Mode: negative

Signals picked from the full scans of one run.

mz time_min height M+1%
385.063 12.64 8.8e4 28
304.079 12.64 2.6e5 10
333.047 12.64 2.2e5 -
367.053 12.64 1.6e5 -
177.029 12.64 1.1e5 -
175.033 12.64 5.2e4 -
174.017 12.64 5.0e4 -
268.992 12.66 7.1e4 7
286.069 12.67 4.9e4 -
290.975 12.67 4.3e4 -
186.041 12.69 1.2e5 -
197.007 12.69 1.2e5 -
263.041 12.69 8.5e4 -
175.033 12.72 6.4e4 -
175.015 12.72 4.4e4 -
320.035 12.72 3.8e4 -
390.069 12.75 1.3e5 15
155.994 12.75 3.8e4 -
319.032 12.77 2.9e5 -
351.058 12.77 8.6e4 -
349.042 12.77 8.2e4 14
197.987 12.77 5.6e4 -
422.088 12.80 7.5e4 -
339.058 12.82 6.8e4 14
461.058 12.82 5.6e4 15
146.994 12.85 4.0e4 -
233.031 12.88 1.1e5 9
355.051 12.88 4.3e4 -
307.066 12.93 6.1e4 -
281.249 12.95 5.5e4 -
130.999 12.95 3.7e4 -
344.027 12.97 8.9e4 15
330.048 12.97 6.0e4 -
212.021 12.98 8.2e4 -
326.044 12.98 7.3e4 -
383.048 12.98 5.2e4 -
348.026 12.98 3.8e4 -
239.141 12.98 3.5e4 -
175.033 12.98 3.5e4 -
78.959 13.03 4.6e4 -
337.042 13.11 1.3e5 15
376.053 13.11 4.3e4 -
125.900 13.11 3.9e4 -
175.019 13.11 3.5e4 -
356.977 13.13 3.7e4 -
524.975 13.16 4.8e5 -
546.942 13.16 1.7e5 -
445.009 13.16 4.5e4 -
568.926 13.16 4.3e4 25
117.986 13.16 4.2e4 -
353.037 13.16 3.9e4 -
521.984 13.18 4.1e5 14
78.959 13.19 4.8e4 -
543.951 13.21 1.6e5 30
580.027 13.21 8.2e4 22
271.473 13.21 5.9e4 -
465.094 13.21 3.8e4 23
579.029 13.23 1.0e5 -
272.969 13.23 6.3e4 36
547.945 13.23 4.4e4 -
548.942 13.23 3.4e4 -
312.037 13.24 6.6e4 18
525.979 13.24 6.1e4 -
137.036 13.24 3.6e4 -
361.042 13.26 1.5e5 13
349.042 13.26 1.9e5 -
240.871 13.29 7.8e4 -
234.873 13.36 4.2e4 -
145.015 13.37 4.2e5 -
238.871 13.37 4.7e4 -
237.872 13.39 5.3e4 -
231.015 13.41 5.9e4 -
245.031 13.42 6.2e4 -
159.030 13.42 4.5e4 -
208.977 13.50 4.1e4 -
348.030 13.52 4.3e4 -
232.925 13.52 9.0e4 -
347.027 13.55 3.5e5 -
142.999 13.55 1.5e5 -
125.900 13.55 3.8e4 -
145.099 13.57 7.1e4 -
153.113 13.60 1.6e5 -
162.961 13.60 7.4e4 -
298.914 13.63 4.5e4 -
188.940 13.65 5.5e4 -
226.997 13.68 6.4e4 -
331.032 13.70 5.3e4 -
228.932 13.70 5.0e4 -
152.983 13.73 4.3e4 -
292.978 13.81 4.6e4 -
319.032 13.83 7.7e4 -
386.009 13.83 5.9e4 -
370.956 13.85 6.2e4 -
337.042 13.88 8.7e4 -
317.016 13.89 4.9e5 11
154.999 13.89 3.2e5 -
364.027 13.89 1.8e5 -
707.083 13.89 3.8e4 -
320.213 13.89 3.6e4 -
380.002 13.89 3.5e4 -
502.014 13.90 1.0e5 -
641.136 13.90 6.8e4 -
342.034 13.90 4.2e4 -
159.528 13.91 2.1e5 14
663.118 13.91 2.1e5 -
685.103 13.91 1.0e5 22
320.083 13.91 8.2e4 -
320.079 13.91 7.0e4 -
172.062 13.91 6.0e4 -
284.042 13.93 5.9e4 -
110.025 13.94 3.1e5 -
216.052 13.94 2.1e5 10
424.037 13.94 1.2e5 18
320.044 13.94 7.5e4 -
320.048 13.94 5.1e4 -
664.122 13.96 4.8e4 28
89.025 13.96 4.9e5 -
345.059 13.96 9.8e4 -
146.046 13.96 8.0e4 -
358.019 13.96 7.1e4 -
152.983 13.96 6.9e4 -
128.528 13.96 4.4e4 -
372.972 13.96 3.5e4 -
516.158 13.98 5.7e4 22
538.140 13.98 4.5e4 -
494.175 13.98 4.2e4 -
226.997 14.04 4.9e4 -
174.102 14.09 4.0e4 -
156.078 14.11 5.5e4 -
131.083 14.14 4.7e5 6
195.087 14.14 2.9e5 -
369.199 14.14 1.2e5 13
254.016 14.14 9.5e4 -
178.060 14.14 9.1e4 -
301.051 14.14 5.3e4 -
182.110 14.14 5.0e4 -
347.217 14.14 4.3e4 -
138.094 14.17 1.5e5 -
205.095 14.17 1.5e5 -
211.061 14.17 3.5e4 -
235.079 14.19 9.4e4 -
237.125 14.19 1.0e5 -
293.176 14.19 9.6e4 -
379.207 14.19 9.4e4 10
245.088 14.19 4.4e4 -
127.999 14.22 6.6e4 -
145.015 14.24 3.8e5 -
251.016 14.24 4.3e4 -
293.064 14.24 4.0e4 -
190.036 14.24 3.5e4 -
380.048 14.26 4.8e4 -
147.030 14.29 4.6e5 -
89.025 14.29 4.4e5 3
123.902 14.42 1.1e5 -
145.015 14.63 2.9e5 -
116.929 14.63 2.0e5 -
258.921 14.65 1.1e5 -
350.862 14.83 4.8e4 27
290.946 14.83 3.6e4 -
76.970 14.84 1.6e5 -
145.015 14.91 2.4e5 -
145.015 15.09 2.4e5 -
154.948 15.09 2.4e5 -
173.958 15.09 9.4e4 -
142.999 15.09 9.0e4 -
299.005 15.09 7.4e4 -
174.955 15.09 5.8e4 -
132.868 15.09 5.2e4 -
125.900 15.09 3.6e4 -
198.955 15.12 7.4e4 -
90.972 15.12 6.6e4 -
76.970 15.22 1.6e5 -
220.937 15.22 4.0e4 -
74.994 15.22 3.4e4 -
87.009 15.41 2.4e5 -
156.944 15.41 5.6e4 -
89.025 15.56 4.1e5 -
238.893 15.56 4.9e4 -
313.932 15.56 4.6e4 -
76.970 15.59 1.6e5 -
166.055 15.61 2.1e5 -
99.009 15.64 3.6e5 -
298.914 15.64 5.9e4 -
170.997 15.64 3.6e4 -
232.925 15.74 1.7e5 -
140.966 15.77 5.4e4 -
194.940 15.82 4.9e4 -
76.970 15.85 1.6e5 -
74.994 15.90 3.5e4 -
336.899 16.03 4.6e4 26
142.999 16.05 7.2e4 -
310.903 16.05 3.7e4 -
137.941 16.16 5.8e4 -
406.904 16.23 7.8e4 26
99.009 16.26 3.4e5 -
135.945 16.26 1.3e5 -
238.871 16.26 4.3e4 -
76.970 16.29 1.6e5 -
129.020 16.60 4.7e5 -
234.873 16.60 3.9e4 -
129.020 16.70 4.7e5 -
237.872 16.70 4.4e4 -
99.009 16.73 2.9e5 -
87.009 16.73 2.0e5 -
76.970 16.83 1.4e5 -
250.948 16.88 1.0e5 -
99.009 16.91 3.0e5 -
145.015 16.98 1.4e5 6
99.009 17.01 3.3e5 -
132.868 17.01 6.2e4 -
274.881 17.01 5.1e4 -
235.954 17.01 3.7e4 -
328.926 17.09 1.2e5 20
320.897 17.11 4.2e4 -
392.864 17.17 3.5e4 -
273.884 17.19 1.4e5 -
350.862 17.19 1.0e5 35
172.971 17.19 8.0e4 -
134.865 17.19 4.0e4 -
76.970 17.27 1.4e5 -
101.025 17.37 2.2e5 -
129.020 17.50 4.4e5 -
89.025 17.50 3.7e5 -
111.009 17.50 2.7e5 -
94.993 17.50 1.5e5 -
314.887 17.53 6.7e4 -
99.009 17.58 2.8e5 -
192.912 17.58 1.2e5 -
195.906 17.61 3.8e5 8
89.025 17.61 3.4e5 -
111.009 17.61 2.4e5 -
196.904 17.61 1.1e5 -
101.025 17.68 2.2e5 -
154.960 17.71 4.6e4 -
99.009 17.74 2.7e5 -
111.009 17.79 2.6e5 -
89.025 17.81 3.4e5 -
180.959 17.89 6.9e4 -
222.916 17.92 4.6e4 -
354.880 17.92 4.5e4 -
290.946 17.96 8.5e4 11
99.009 17.97 2.7e5 -
111.009 17.97 2.2e5 -
254.920 17.99 7.1e4 -
143.916 17.99 3.5e4 -
204.914 18.05 6.5e4 -
99.009 18.07 2.7e5 -
244.906 18.07 6.4e4 -
376.862 18.07 4.1e4 -
246.930 18.10 6.4e4 -
310.878 18.10 6.0e4 -
312.902 18.10 3.5e4 -
350.871 18.12 4.5e4 -
416.843 18.12 3.6e4 -
169.099 18.12 4.7e4 -
117.929 18.15 2.5e5 -
303.903 18.15 4.8e4 -
409.868 18.15 4.0e4 -
356.886 18.17 3.4e4 -
111.009 18.18 2.9e5 -
101.025 18.18 2.6e5 -
114.934 18.18 9.4e4 -
120.973 18.18 5.7e4 -
86.025 18.18 5.2e4 -
375.871 18.18 5.0e4 -
746.751 18.18 4.4e4 -
129.020 18.20 4.9e5 -
89.025 18.20 4.2e5 -
99.009 18.20 3.2e5 -
71.014 18.20 1.1e5 -
118.927 18.20 6.8e4 -
91.022 18.23 1.7e5 -
110.025 18.23 1.6e5 -
803.074 18.25 7.2e4 79
984.181 18.28 6.2e4 -
790.078 18.28 5.9e4 -
719.100 18.28 4.7e4 -
707.772 18.30 6.9e4 -
895.709 18.30 6.8e4 -
310.878 18.30 4.7e4 -
228.912 18.30 4.5e4 -
244.875 18.30 3.8e4 -
334.733 18.30 3.5e4 -
163.014 18.33 1.7e5 -
229.022 18.33 1.5e5 -
683.779 18.33 8.8e4 -
874.052 18.33 7.5e4 -
84.991 18.33 6.6e4 -
754.423 18.33 6.2e4 -
485.854 18.33 3.7e4 -
697.111 18.35 3.6e4 -
228.839 18.35 1.6e5 -
91.639 18.35 1.4e5 -
336.891 18.35 5.3e4 -
438.867 18.35 4.4e4 -
418.866 18.35 4.1e4 -
122.932 18.38 1.5e5 -
129.031 18.38 1.0e5 -
350.930 18.38 6.4e4 -
303.903 18.38 4.7e4 -
269.043 18.38 3.9e4 -
190.955 18.40 4.6e5 -
91.639 18.40 3.5e5 -
163.016 18.40 2.8e5 -
123.004 18.40 1.6e5 -
182.989 18.40 1.4e5 -
189.010 18.40 1.4e5 -
70.312 18.40 1.2e5 -
720.771 18.40 1.2e5 -
335.060 18.40 1.1e5 -
489.854 18.40 1.1e5 -
248.895 18.40 9.9e4 -
458.828 18.40 9.6e4 -
481.888 18.40 8.6e4 -
434.856 18.40 7.9e4 -
101.013 18.40 7.8e4 -
114.936 18.40 7.7e4 -
364.880 18.40 6.3e4 -
481.858 18.40 6.1e4 -
767.754 18.42 3.6e5 -
392.855 18.42 1.7e5 -
979.348 18.42 1.6e5 -
82.087 18.42 1.4e5 -
271.946 18.42 1.2e5 -
417.904 18.42 1.0e5 -
145.980 18.42 6.9e4 -
555.828 18.42 6.8e4 -
498.820 18.42 6.7e4 -
394.853 18.42 6.3e4 -
360.895 18.42 5.4e4 -
86.025 18.42 5.3e4 -
311.939 18.44 9.5e4 -
571.823 18.44 4.6e4 -
931.196 18.45 2.9e5 -
838.398 18.45 2.6e5 -
352.863 18.45 2.1e5 -
103.414 18.45 1.7e5 -
440.893 18.45 1.5e5 -
73.978 18.45 1.5e5 -
140.934 18.45 1.1e5 -
87.974 18.45 1.0e5 -
268.809 18.45 6.6e4 -
81.991 18.45 6.5e4 -
760.760 18.47 3.6e5 -
99.007 18.47 3.5e5 -
898.212 18.47 3.5e5 -
228.942 18.47 3.4e5 -
246.898 18.47 3.1e5 -
188.949 18.47 3.0e5 -
334.918 18.47 2.9e5 -
180.927 18.47 2.8e5 -
286.891 18.47 2.7e5 -
134.973 18.47 2.1e5 -
244.964 18.47 1.9e5 -
225.969 18.47 1.8e5 -
102.990 18.47 1.8e5 -
768.087 18.47 1.7e5 -
156.955 18.47 1.6e5 -
454.853 18.47 1.6e5 -
80.965 18.47 1.5e5 -
687.284 18.47 1.2e5 -
646.791 18.47 1.2e5 -
574.821 18.47 1.0e5 -
354.860 18.47 9.8e4 -
540.821 18.47 7.4e4 -
440.618 18.47 6.7e4 -
615.809 18.47 5.3e4 -
256.927 18.49 4.6e5 -
655.292 18.49 1.7e5 60
372.894 18.49 8.8e4 -
268.939 18.49 5.5e4 -
633.798 18.50 4.5e5 -
560.819 18.50 4.3e5 -
188.931 18.50 3.5e5 -
845.732 18.50 3.1e5 -
237.933 18.50 2.9e5 -
866.724 18.50 2.7e5 -
726.781 18.50 2.5e5 -
468.856 18.50 2.2e5 -
188.871 18.50 2.1e5 -
388.888 18.50 2.0e5 -
122.932 18.50 1.9e5 -
684.113 18.50 1.7e5 -
356.905 18.50 1.6e5 -
163.994 18.50 1.5e5 -
600.818 18.50 1.4e5 -
449.862 18.50 1.1e5 -
73.728 18.50 1.1e5 -
375.924 18.50 1.0e5 -
377.911 18.52 1.4e5 -
367.697 18.52 4.2e4 -
482.855 18.52 3.5e4 -
203.987 18.52 4.6e5 -
309.952 18.52 3.9e5 -
362.892 18.52 3.7e5 -
580.314 18.52 3.7e5 68
673.800 18.52 3.2e5 -
860.722 18.52 2.7e5 -
620.816 18.52 2.5e5 -
82.973 18.52 2.1e5 -
